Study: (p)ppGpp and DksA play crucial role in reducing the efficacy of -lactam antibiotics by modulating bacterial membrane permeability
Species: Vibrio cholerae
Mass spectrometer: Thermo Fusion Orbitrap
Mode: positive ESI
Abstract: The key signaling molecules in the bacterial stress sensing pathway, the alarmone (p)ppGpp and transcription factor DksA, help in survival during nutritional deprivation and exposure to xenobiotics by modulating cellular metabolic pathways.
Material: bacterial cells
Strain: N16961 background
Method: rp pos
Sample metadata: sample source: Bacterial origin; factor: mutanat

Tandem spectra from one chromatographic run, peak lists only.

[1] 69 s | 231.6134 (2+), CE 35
over 30%	128.0712 / 82.0655 / 72.0812
10 to 30%	199.1084 / 79.0215 / 173.0925 / 114.0917 / 262.1403 / 70.0654 / 84.0446 / 118.0867 / 302.1355 / 193.0975 / 202.9763 / 266.8476 / 198.9855 / 348.2621 / 429.3683
up to 10%	182.7819 / 89.3553 / 184.9639 / 283.5321 / 251.1985 / 152.0566 / 253.8211 / 68.8743 / 113.3095 / 76.4053 / 106.9391 / 90.0553 / 241.5396 / 84.2905 / 84.0812 / 311.0222 / 218.2584 / 82.8713

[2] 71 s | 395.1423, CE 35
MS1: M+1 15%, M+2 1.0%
over 30%	112.0511
up to 10%	244.0938 / 174.0391

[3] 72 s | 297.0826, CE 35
over 30%	283.0316 / 73.0472 / 266.9998 / 281.0521 / 91.0576
10 to 30%	225.0435 / 149.9994 / 265.0204 / 149.9803 / 88.9020 / 58.9713 / 65.9550
up to 10%	281.1143

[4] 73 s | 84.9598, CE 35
over 30%	65.3879 / 61.1696 / 50.1987 / 69.3269 / 62.9023 / 51.0031 / 53.4561

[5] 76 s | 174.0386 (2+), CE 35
over 30%	100.0762 / 174.0392 / 113.9642
10 to 30%	169.7258
up to 10%	54.6620 / 267.1140 / 242.5015 / 169.3520 / 131.1919 / 86.6292 / 122.6744 / 58.0653 / 69.7906 / 61.0634 / 70.4552

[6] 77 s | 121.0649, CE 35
over 30%	84.9601 / 56.9652
10 to 30%	121.0651 / 102.9707
up to 10%	119.1367 / 114.8982

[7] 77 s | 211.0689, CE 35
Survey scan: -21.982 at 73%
over 30%	81.0703 / 149.9834 / 149.9747 / 149.9994

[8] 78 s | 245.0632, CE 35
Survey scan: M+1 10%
over 30%	245.0641
up to 10%	177.0430 / 99.0687 / 181.8780 / 232.0686 / 59.9944 / 114.0358

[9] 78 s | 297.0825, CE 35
over 30%	266.9997 / 283.0313 / 281.0523 / 73.0472 / 91.0576
10 to 30%	225.0436 / 265.0211 / 100.9496 / 118.0521 / 257.8738 / 50.9727

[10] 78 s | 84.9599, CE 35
over 30%	55.4258 / 77.7348 / 79.5462

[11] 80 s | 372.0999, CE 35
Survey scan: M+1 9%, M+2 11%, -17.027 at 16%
over 30%	73.0472 / 91.0578 / 286.0108 / 356.0718 / 285.0106
10 to 30%	269.9789 / 92.0572 / 74.0468 / 268.9795
up to 10%	74.0505 / 92.0609 / 355.0707 / 268.0003 / 300.0638 / 75.0264 / 61.0107 / 299.0620 / 62.9899 / 149.0451

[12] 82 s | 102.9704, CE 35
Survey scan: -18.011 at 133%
over 30%	56.9650 / 84.9601 / 56.0496 / 82.0846 / 70.0897 / 50.9395 / 87.9471

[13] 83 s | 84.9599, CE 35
over 30%	58.6842 / 75.0925 / 68.9894 / 65.3775

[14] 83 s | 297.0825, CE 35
over 30%	267.0002 / 283.0314 / 281.0523 / 73.0472 / 91.0578
10 to 30%	225.0435 / 230.0102
up to 10%	151.9361 / 79.0214 / 63.0472

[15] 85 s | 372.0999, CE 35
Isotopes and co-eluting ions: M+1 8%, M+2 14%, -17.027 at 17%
over 30%	73.0472 / 91.0578 / 356.0719 / 286.0108 / 285.0106
10 to 30%	269.9791 / 268.9797 / 74.0468 / 92.0571
up to 10%	355.0717 / 74.0504 / 92.0609 / 268.0002 / 300.0637 / 61.0106 / 267.0005 / 299.0624 / 149.0454

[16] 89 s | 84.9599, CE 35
over 30%	82.1152 / 71.9632

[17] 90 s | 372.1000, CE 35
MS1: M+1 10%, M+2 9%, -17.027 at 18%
over 30%	73.0472 / 91.0579 / 286.0109 / 356.0715 / 285.0105
10 to 30%	269.9791 / 74.0468 / 268.9794 / 92.0571 / 74.0506 / 92.0609
up to 10%	355.0708 / 61.0106 / 300.0630 / 268.0005 / 282.0529 / 75.0263 / 299.0622 / 357.0703 / 151.0249

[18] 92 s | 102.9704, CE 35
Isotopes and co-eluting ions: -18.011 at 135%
over 30%	56.9650 / 84.9600
10 to 30%	92.7346 / 99.1895 / 50.8814

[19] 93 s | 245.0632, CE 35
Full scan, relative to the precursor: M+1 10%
over 30%	245.0641
up to 10%	84.0448 / 149.9792 / 57.0703 / 149.9967 / 113.1481 / 89.9885 / 80.0889

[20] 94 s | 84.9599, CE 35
over 30%	67.0542 / 82.9813 / 58.0413 / 52.0019 / 74.0504 / 50.9820 / 58.9478 / 81.0393 / 82.0649 / 53.0806 / 75.9462 / 78.8918 / 77.0051 / 76.9665 / 67.0210 / 59.0824 / 63.0714 / 79.9397 / 58.9457

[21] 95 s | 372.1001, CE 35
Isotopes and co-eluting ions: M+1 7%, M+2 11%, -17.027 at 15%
over 30%	73.0472 / 91.0579 / 356.0718 / 286.0107 / 285.0108
10 to 30%	269.9796 / 268.9798 / 74.0468 / 92.0571 / 74.0505 / 355.0714
up to 10%	92.0609 / 300.0632 / 61.0106 / 268.0006 / 167.0559 / 149.0451

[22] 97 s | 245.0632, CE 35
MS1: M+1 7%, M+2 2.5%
over 30%	245.0641
10 to 30%	70.0654 / 168.9904
up to 10%	57.0703 / 71.0857 / 213.0659

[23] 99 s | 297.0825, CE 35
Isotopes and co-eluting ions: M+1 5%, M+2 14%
over 30%	283.0312 / 267.0001 / 73.0472 / 281.0526 / 225.0434 / 91.0577
10 to 30%	265.0211 / 105.9689 / 174.9729 / 106.0026 / 253.7956 / 67.0143

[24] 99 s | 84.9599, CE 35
over 30%	77.3238 / 56.0102 / 73.3718 / 72.3993 / 61.3968 / 81.5179 / 52.2064

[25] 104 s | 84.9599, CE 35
over 30%	56.9649 / 56.5984 / 71.7129

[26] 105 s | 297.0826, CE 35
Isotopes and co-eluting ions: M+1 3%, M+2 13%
over 30%	267.0001 / 283.0315 / 73.0472 / 281.0523 / 91.0576
10 to 30%	225.0434 / 159.0283 / 265.0200 / 160.0318 / 162.9607 / 248.0026 / 205.7921 / 58.9209
up to 10%	187.0894 / 190.8629

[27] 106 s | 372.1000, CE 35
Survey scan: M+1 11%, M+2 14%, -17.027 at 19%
over 30%	73.0472 / 91.0579 / 286.0109 / 356.0719 / 285.0109
10 to 30%	269.9792 / 268.9796 / 74.0469 / 92.0575
up to 10%	92.0612 / 355.0720 / 74.0506 / 300.0631 / 268.0013 / 75.0266 / 61.0108 / 267.0002

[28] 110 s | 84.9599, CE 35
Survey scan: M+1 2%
over 30%	56.9650 / 50.8472 / 52.8013 / 50.5682 / 76.7640

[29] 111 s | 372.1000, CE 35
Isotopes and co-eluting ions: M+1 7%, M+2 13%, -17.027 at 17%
over 30%	73.0472 / 91.0578 / 286.0106 / 356.0717 / 285.0107
10 to 30%	269.9794 / 268.9796 / 74.0468 / 92.0572 / 74.0505 / 355.0714
up to 10%	92.0610 / 300.0630 / 299.0626 / 268.0001 / 61.0106 / 284.0312 / 75.0264 / 266.9998

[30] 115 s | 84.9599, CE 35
over 30%	51.4798 / 76.6306 / 63.0643
